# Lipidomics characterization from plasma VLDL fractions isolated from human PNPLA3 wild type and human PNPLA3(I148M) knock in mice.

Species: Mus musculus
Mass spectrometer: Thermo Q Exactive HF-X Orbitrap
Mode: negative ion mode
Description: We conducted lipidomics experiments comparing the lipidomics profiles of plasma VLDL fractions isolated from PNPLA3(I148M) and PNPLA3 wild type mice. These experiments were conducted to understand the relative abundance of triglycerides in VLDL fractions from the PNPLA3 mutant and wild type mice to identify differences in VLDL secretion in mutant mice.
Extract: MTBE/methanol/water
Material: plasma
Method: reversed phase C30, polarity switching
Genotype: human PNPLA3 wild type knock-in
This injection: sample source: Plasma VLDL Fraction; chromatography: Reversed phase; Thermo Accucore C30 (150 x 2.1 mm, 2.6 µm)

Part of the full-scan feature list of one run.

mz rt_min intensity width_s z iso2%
552.9420 15.26 5.2e4 15 - -
248.7297 15.27 9.7e4 19 - -
455.1514 15.27 7.8e4 10 - -
224.9065 15.29 1.4e5 11 - -
362.9414 15.30 7.3e4 5 - -
212.9648 15.30 5.3e4 5 - -
232.9320 15.32 1.1e5 27 - -
235.9192 15.32 8.2e4 86 - -
482.9580 15.33 1.1e5 12 - -
701.5852 15.33 7.7e4 20 - -
709.6471 15.35 7.6e4 24 - -
640.8102 15.35 6.9e4 20 - -
355.0872 15.36 7.5e4 4 - -
249.0234 15.39 1.6e5 46 - -
219.0984 15.39 6.5e4 7 - -
690.9552 15.41 5.8e4 5 - -
776.5613 15.42 1.6e5 7 1 -
358.8990 15.42 1.4e5 12 - -
224.9096 15.42 1.3e5 29 - -
227.0281 15.42 8.0e4 24 - -
602.8526 15.42 7.1e4 9 - -
287.0695 15.44 8.2e4 25 - -
249.1200 15.44 8.1e4 11 - -
329.1585 15.44 7.9e4 19 - -
216.1177 15.44 7.8e4 14 - -
550.8809 15.44 7.5e4 16 - -
209.1544 15.44 6.0e4 5 - -
203.0600 15.44 5.2e4 19 - -
249.0148 15.45 8.4e4 12 - -
339.9045 15.45 5.0e4 4 - -
259.9358 15.47 7.8e4 18 - -
756.9453 15.48 9.2e4 70 - -
249.9639 15.50 1.6e5 47 - -
793.6287 15.50 6.5e4 7 - -
500.9060 15.50 5.5e4 9 - -
300.0816 15.51 8.9e4 14 - -
425.4005 15.51 8.0e4 26 - -
540.8581 15.51 7.8e4 9 - -
844.6081 15.51 7.6e4 7 - -
507.2078 15.53 1.0e5 13 - -
735.5824 15.53 9.1e4 38 - -
353.9549 15.53 8.8e4 17 - -
306.9192 15.53 6.7e4 7 - -
248.7299 15.54 1.0e5 13 - -
357.1532 15.54 9.5e4 8 - -
301.5251 15.54 6.8e4 10 - -
290.1195 15.55 7.5e4 7 - -
372.1272 15.55 6.9e4 11 - -
472.9359 15.55 5.3e4 7 - -
230.0413 15.57 8.8e4 88 - -
652.8289 15.57 7.1e4 8 - -
231.0484 15.57 5.5e4 6 - -
814.6019 15.58 8.5e4 11 - -
237.0757 15.58 7.8e4 38 - -
231.1102 15.58 6.0e4 15 - -
624.8595 15.60 1.4e5 5 - -
346.9974 15.60 7.6e4 8 - -
582.8825 15.60 7.5e4 11 - -
249.2143 15.61 1.0e5 45 - -
301.1152 15.61 8.3e4 40 - -
396.8915 15.61 7.6e4 25 - -
209.9265 15.61 6.0e4 7 - -
209.1543 15.63 6.3e4 8 - -
219.0984 15.63 6.1e4 7 - -
500.9067 15.64 7.8e4 26 - -
457.1668 15.64 6.0e4 5 - -
514.8936 15.66 1.3e5 83 - -
498.7853 15.66 9.2e4 6 - -
582.9089 15.66 8.2e4 24 - -
294.1793 15.66 6.6e4 7 - -
350.8676 15.67 1.3e5 6 - -
371.9017 15.67 9.0e4 12 - -
829.6455 15.70 1.3e5 9 - -
248.7298 15.70 1.1e5 29 - -
358.8993 15.72 1.6e5 20 - -
312.9112 15.72 1.5e5 6 - -
258.9164 15.72 1.3e5 6 - -
352.8543 15.72 1.1e5 6 - -
562.8745 15.72 9.6e4 11 - -
540.8577 15.72 9.1e4 5 - -
249.1205 15.72 8.2e4 13 - -
249.0147 15.75 1.1e5 15 - -
735.5825 15.78 8.2e4 4 - -
329.1587 15.78 7.0e4 5 - -
209.1541 15.78 5.8e4 11 - -
230.0975 15.78 5.0e4 8 - -
840.9448 15.79 8.1e4 26 - -
288.9363 15.79 6.0e4 6 - -
743.5945 15.79 5.7e4 7 - -
709.6466 15.80 1.0e5 6 - -
353.9547 15.80 8.6e4 4 - -
582.8819 15.80 8.0e4 23 - -
399.9601 15.80 7.9e4 7 - -
806.5935 15.80 7.6e4 9 - -
390.8708 15.80 6.0e4 22 - -
621.8678 15.80 5.4e4 8 - -
231.0485 15.82 7.5e4 10 - -
752.5604 15.83 9.8e4 8 - -
803.6287 15.83 8.7e4 8 - -
247.9833 15.83 8.5e4 14 - -
350.8675 15.85 9.1e4 5 - -
224.9047 15.86 1.5e5 50 - -
685.5902 15.86 1.2e5 10 - -
482.9575 15.86 1.1e5 26 - -
688.9581 15.86 1.0e5 34 - -
232.9320 15.86 8.6e4 31 - -
280.0899 15.86 8.2e4 20 - -
362.9416 15.86 7.0e4 17 - -
312.9113 15.88 1.1e5 5 - -
527.4668 15.89 8.3e4 11 - -
658.8195 15.89 6.9e4 13 - -
472.9359 15.89 6.8e4 20 - -
301.5261 15.89 5.9e4 15 - -
371.9015 15.91 6.9e4 4 - -
509.4938 15.91 5.7e4 9 - -
568.8929 15.92 9.3e4 55 - -
640.8099 15.92 7.9e4 26 - -
552.9424 15.94 9.8e4 26 - -
229.1083 15.94 6.2e4 5 - -
602.8535 15.94 5.4e4 10 - -
414.1245 15.95 9.6e4 10 - -
369.1030 15.95 9.0e4 49 - -
317.0968 15.95 8.8e4 23 - -
396.8914 15.95 8.6e4 9 - -
230.0414 15.95 8.2e4 26 - -
358.0867 15.95 7.4e4 25 - -
239.9028 15.95 7.2e4 22 - -
249.9639 15.97 2.0e5 39 - -
856.6643 15.97 1.7e5 10 - -
814.6014 15.97 1.0e5 15 - -
534.9313 15.97 6.3e4 8 - -
413.0906 15.97 6.2e4 25 - -
399.9599 15.97 5.4e4 17 - -
735.5826 15.98 8.2e4 9 - -
507.2076 15.98 8.0e4 10 - -
590.8981 15.98 7.6e4 7 - -
235.9192 15.98 7.3e4 11 - -
744.5470 15.98 6.4e4 4 - -
231.0484 15.98 6.1e4 11 - -
331.1127 15.98 5.5e4 12 - -
248.8281 16.00 1.1e5 37 - -
262.9895 16.00 8.8e4 31 - -
371.9015 16.00 8.3e4 21 - -
550.9451 16.00 7.1e4 21 - -
225.8971 16.00 6.8e4 6 - -
224.9078 16.01 1.3e5 15 - -
756.9451 16.01 9.9e4 9 - -
208.0494 16.01 6.5e4 5 - -
484.9549 16.02 9.6e4 69 - -
259.9358 16.02 8.3e4 12 - -
219.0984 16.02 6.8e4 25 - -
372.1271 16.05 9.5e4 17 - -
362.8760 16.07 1.2e5 70 - -
355.0871 16.07 8.0e4 21 - -
814.6021 16.11 8.0e4 10 - -
203.0600 16.11 7.2e4 7 - -
1029.8735 16.11 7.0e4 18 - -
455.1516 16.13 1.1e5 38 - -
527.4671 16.13 5.7e4 4 - -
292.0905 16.13 5.0e4 7 - -
483.4427 16.14 1.3e5 146 - -
208.0725 16.14 8.1e4 40 - -
425.4003 16.14 6.8e4 9 - -
414.1249 16.14 6.2e4 11 - -
287.0696 16.16 9.0e4 44 - -
258.9165 16.16 8.2e4 9 - -
482.9572 16.16 7.8e4 10 - -
278.1109 16.17 6.4e4 7 - -
731.6218 16.17 5.5e4 6 - -
793.6295 16.17 5.1e4 6 - -
829.6450 16.19 1.4e5 6 - -
540.8571 16.19 7.6e4 6 - -
709.6474 16.19 7.5e4 17 - -
346.9975 16.19 7.4e4 11 - -
472.9355 16.19 6.8e4 7 - -
236.9297 16.20 1.4e5 18 - -
758.9421 16.20 8.2e4 6 - -
231.1101 16.22 8.5e4 25 - -
756.9445 16.22 8.2e4 5 - -
609.5581 16.23 9.0e4 10 - -
688.9577 16.23 8.4e4 15 - -
288.9364 16.23 8.3e4 33 - -
306.9194 16.23 7.9e4 13 - -
677.5453 16.24 1.3e5 8 - -
507.2073 16.24 8.5e4 11 - -
230.0975 16.24 8.4e4 15 - -
362.9416 16.24 7.2e4 14 - -
249.1205 16.27 8.3e4 7 - -
610.8427 16.27 7.8e4 4 - -
582.9087 16.29 8.9e4 53 - -
562.8740 16.30 1.2e5 8 - -
248.8289 16.30 1.1e5 24 - -
218.0781 16.30 7.1e4 28 - -
390.8709 16.30 5.5e4 6 - -
652.8286 16.32 1.2e5 61 - -
317.0967 16.32 1.1e5 33 - -
253.1448 16.32 1.0e5 57 - -
315.0820 16.32 7.9e4 20 - -
292.0904 16.32 6.0e4 8 - -
249.0095 16.33 1.6e5 25 - -
